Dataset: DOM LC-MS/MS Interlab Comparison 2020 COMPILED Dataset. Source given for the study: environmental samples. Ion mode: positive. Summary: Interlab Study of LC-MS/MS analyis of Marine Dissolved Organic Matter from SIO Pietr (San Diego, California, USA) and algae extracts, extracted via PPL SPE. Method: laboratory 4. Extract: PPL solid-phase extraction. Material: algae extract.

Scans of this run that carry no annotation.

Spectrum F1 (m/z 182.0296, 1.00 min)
{"mz_array": [116.9663, 130.9822, 144.9977, 156.9973, 158.9768, 159.0137],
 "intensity_array": [5, 12, 11, 5, 5, 100]}

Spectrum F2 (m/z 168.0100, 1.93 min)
{"mz_array": [60.0101, 70.0502, 84.0093, 112.0869, 121.8475, 122.8304, 130.9298, 130.9822, 144.9294, 144.9975],
 "intensity_array": [5, 6, 6, 6, 6, 5, 8, 32, 7, 100]}

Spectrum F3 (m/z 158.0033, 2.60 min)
{"mz_array": [77.0366, 85.8723, 102.0907, 106.9920, 125.0027, 131.0426, 152.9986],
 "intensity_array": [5, 5, 6, 34, 100, 6, 6]}

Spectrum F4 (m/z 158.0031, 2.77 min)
{"mz_array": [78.9691, 86.9367, 102.0914, 106.9918, 125.0027, 130.1702, 136.8336],
 "intensity_array": [5, 5, 10, 35, 100, 6, 5]}

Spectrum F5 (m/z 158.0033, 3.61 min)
{"mz_array": [53.9056, 60.9574, 106.9921, 120.9056, 125.0026, 129.9402, 152.9980],
 "intensity_array": [4, 4, 34, 5, 100, 5, 5]}

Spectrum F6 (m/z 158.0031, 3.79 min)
{"mz_array": [51.0301, 51.9855, 106.9920, 125.0029],
 "intensity_array": [4, 4, 26, 100]}

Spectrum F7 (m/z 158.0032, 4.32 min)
{"mz_array": [102.0922, 106.9921, 121.8742, 125.0026],
 "intensity_array": [5, 37, 5, 100]}

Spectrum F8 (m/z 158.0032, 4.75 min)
{"mz_array": [51.8997, 106.9920, 125.0028, 155.8223],
 "intensity_array": [6, 37, 100, 6]}

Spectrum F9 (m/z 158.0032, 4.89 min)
{"mz_array": [76.9036, 106.9921, 125.0027, 126.0458, 146.9335, 153.0002],
 "intensity_array": [4, 39, 100, 4, 5, 5]}

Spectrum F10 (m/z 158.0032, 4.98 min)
{"mz_array": [60.0509, 97.0084, 106.9921, 108.9889, 111.1243, 125.0027, 136.0181, 139.1822],
 "intensity_array": [4, 7, 37, 3, 3, 100, 4, 4]}

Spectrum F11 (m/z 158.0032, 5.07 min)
{"mz_array": [60.9875, 71.0119, 106.9918, 117.8420, 125.0027, 153.9582],
 "intensity_array": [4, 4, 36, 4, 100, 4]}

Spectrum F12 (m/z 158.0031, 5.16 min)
{"mz_array": [58.9355, 68.9306, 71.0787, 106.9919, 125.0027, 142.1550, 152.9969, 158.0029],
 "intensity_array": [4, 5, 4, 40, 100, 5, 6, 8]}

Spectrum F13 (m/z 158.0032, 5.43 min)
{"mz_array": [106.9922, 125.0027],
 "intensity_array": [37, 100]}

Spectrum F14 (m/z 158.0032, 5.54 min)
{"mz_array": [56.0156, 57.9829, 106.9920, 125.0029, 134.8918],
 "intensity_array": [6, 6, 37, 100, 7]}

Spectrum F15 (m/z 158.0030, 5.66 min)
{"mz_array": [67.9904, 80.9660, 82.9837, 89.0012, 93.1152, 106.9920, 115.8797, 125.0027, 154.9398, 158.0026],
 "intensity_array": [5, 5, 5, 4, 6, 38, 5, 100, 5, 10]}

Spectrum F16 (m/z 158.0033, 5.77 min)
{"mz_array": [101.1109, 104.9910, 106.9920, 120.8795, 125.0027, 158.0019],
 "intensity_array": [4, 5, 44, 5, 100, 5]}

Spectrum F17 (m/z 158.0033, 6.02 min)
{"mz_array": [52.0701, 95.9839, 102.0919, 103.9201, 104.1214, 106.9922, 116.8598, 125.0027, 139.1727, 152.9981],
 "intensity_array": [5, 6, 9, 6, 5, 46, 6, 100, 5, 10]}

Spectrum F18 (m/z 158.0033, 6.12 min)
{"mz_array": [57.0401, 64.9952, 69.9706, 76.0825, 82.9872, 87.8812, 90.0728, 106.9920, 125.0028, 152.9974],
 "intensity_array": [5, 5, 8, 4, 5, 5, 5, 43, 100, 8]}

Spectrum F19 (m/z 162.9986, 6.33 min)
{"mz_array": [69.9562, 110.0254, 116.9664, 139.9824, 150.9816],
 "intensity_array": [6, 5, 46, 100, 7]}

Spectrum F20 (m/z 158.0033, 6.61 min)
{"mz_array": [60.9811, 61.0056, 64.0640, 70.0891, 78.9519, 94.0841, 96.9157, 106.9922, 125.0026, 158.0020],
 "intensity_array": [6, 5, 6, 6, 6, 6, 8, 36, 100, 12]}

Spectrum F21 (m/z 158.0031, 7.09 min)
{"mz_array": [52.0624, 106.9921, 122.9317, 125.0027],
 "intensity_array": [5, 41, 6, 100]}

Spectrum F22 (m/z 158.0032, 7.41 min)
{"mz_array": [58.0890, 61.0751, 75.9375, 82.0899, 106.9919, 125.0027],
 "intensity_array": [7, 6, 6, 6, 45, 100]}

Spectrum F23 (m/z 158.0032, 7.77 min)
{"mz_array": [53.9854, 63.9543, 96.9433, 106.9914, 112.0046, 115.8530, 120.1058, 125.0027, 140.0629, 152.9969],
 "intensity_array": [7, 8, 7, 29, 8, 6, 7, 100, 7, 7]}

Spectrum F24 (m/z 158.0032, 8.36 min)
{"mz_array": [53.0002, 55.0271, 71.0036, 88.0701, 94.9007, 97.8968, 106.9922, 122.9963, 125.0027, 139.8970],
 "intensity_array": [15, 16, 16, 15, 17, 14, 38, 16, 100, 17]}

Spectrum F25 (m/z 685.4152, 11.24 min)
{"mz_array": [211.0949, 313.2784, 387.3931, 429.1750, 475.3302, 497.3105, 523.3724, 530.1859, 590.6641, 685.4150],
 "intensity_array": [4, 7, 2, 20, 3, 32, 4, 3, 2, 100]}
